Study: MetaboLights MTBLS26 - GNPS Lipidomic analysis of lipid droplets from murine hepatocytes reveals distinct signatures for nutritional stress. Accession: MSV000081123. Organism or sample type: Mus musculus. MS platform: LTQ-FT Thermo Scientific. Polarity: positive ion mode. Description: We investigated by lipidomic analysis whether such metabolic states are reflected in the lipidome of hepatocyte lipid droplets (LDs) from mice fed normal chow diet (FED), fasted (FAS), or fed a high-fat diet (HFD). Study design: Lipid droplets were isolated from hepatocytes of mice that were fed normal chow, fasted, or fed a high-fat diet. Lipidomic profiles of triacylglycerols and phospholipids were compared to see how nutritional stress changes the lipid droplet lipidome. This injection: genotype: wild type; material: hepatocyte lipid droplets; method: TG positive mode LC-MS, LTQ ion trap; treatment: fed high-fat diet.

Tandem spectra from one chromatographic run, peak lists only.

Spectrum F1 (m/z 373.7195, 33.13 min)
357.0308 (100), 358.2606 (26), 316.1009 (22), 315.0115 (16), 305.7666 (16), 328.0835 (16), 266.8636 (13), 327.0472 (12), 330.2228 (10), 355.4040 (9), 272.9507 (9), 286.0447 (8), 355.9565 (8), 203.2267 (7), 190.8182 (5), 300.0909 (4)

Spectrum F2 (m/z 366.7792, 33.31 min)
236.1680 (100), 348.9983 (35), 322.1025 (26), 321.0842 (22), 221.0094 (21), 338.8602 (18), 348.3628 (18), 176.8665 (17), 293.9485 (14), 175.1288 (14), 323.1340 (11), 324.7273 (8), 292.9091 (6)

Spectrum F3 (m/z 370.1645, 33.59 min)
282.0034 (100), 351.8466 (77), 328.0724 (55), 302.9509 (38), 288.3617 (19), 327.1367 (14), 228.8149 (12), 278.3246 (11), 352.6795 (9), 313.8182 (5), 102.0909 (5), 235.9091 (5), 310.2727 (4), 329.0909 (4), 285.0000 (4), 297.2727 (4)

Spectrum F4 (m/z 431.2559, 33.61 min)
342.9280 (100), 342.0311 (20), 413.0992 (12), 341.0823 (11), 414.9145 (6), 362.8526 (6), 360.9257 (5), 385.0416 (3)

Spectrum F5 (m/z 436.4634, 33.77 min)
390.9406 (100), 417.8483 (27), 389.7985 (20), 367.9116 (16), 419.1057 (13), 205.2246 (8), 407.9971 (7), 375.8635 (6), 405.1244 (6), 376.6893 (5), 240.2306 (5), 385.1818 (2)

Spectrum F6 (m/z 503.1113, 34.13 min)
280.9477 (100), 415.0995 (21), 341.1315 (14), 220.9858 (10), 298.9100 (4), 484.9840 (4), 434.8943 (3), 457.1742 (2)

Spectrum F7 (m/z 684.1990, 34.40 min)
429.0252 (100), 341.0070 (25), 355.0141 (24), 666.9484 (5), 502.7891 (5), 221.0868 (3), 637.9100 (3), 650.9108 (3), 675.7276 (2)

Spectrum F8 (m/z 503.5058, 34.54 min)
280.9688 (100), 415.0845 (15), 221.1211 (11), 341.1882 (8), 485.0572 (4), 494.2231 (4), 298.9183 (2), 434.9935 (2)

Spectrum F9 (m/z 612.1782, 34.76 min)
357.0665 (100), 355.0628 (70), 356.0431 (49), 523.8265 (9), 416.9005 (8), 281.0855 (7), 565.9820 (6), 543.8284 (6), 372.9083 (6), 281.9578 (4), 449.2190 (3), 267.0540 (3), 594.5959 (3)

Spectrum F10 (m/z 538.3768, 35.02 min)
520.8556 (100), 505.0761 (31), 283.0786 (23), 470.9534 (19), 281.1611 (16), 470.0083 (16), 491.9953 (15), 492.7260 (7), 494.9529 (6), 478.7761 (6), 333.8182 (3), 488.7273 (2), 439.0909 (2), 476.0909 (2)
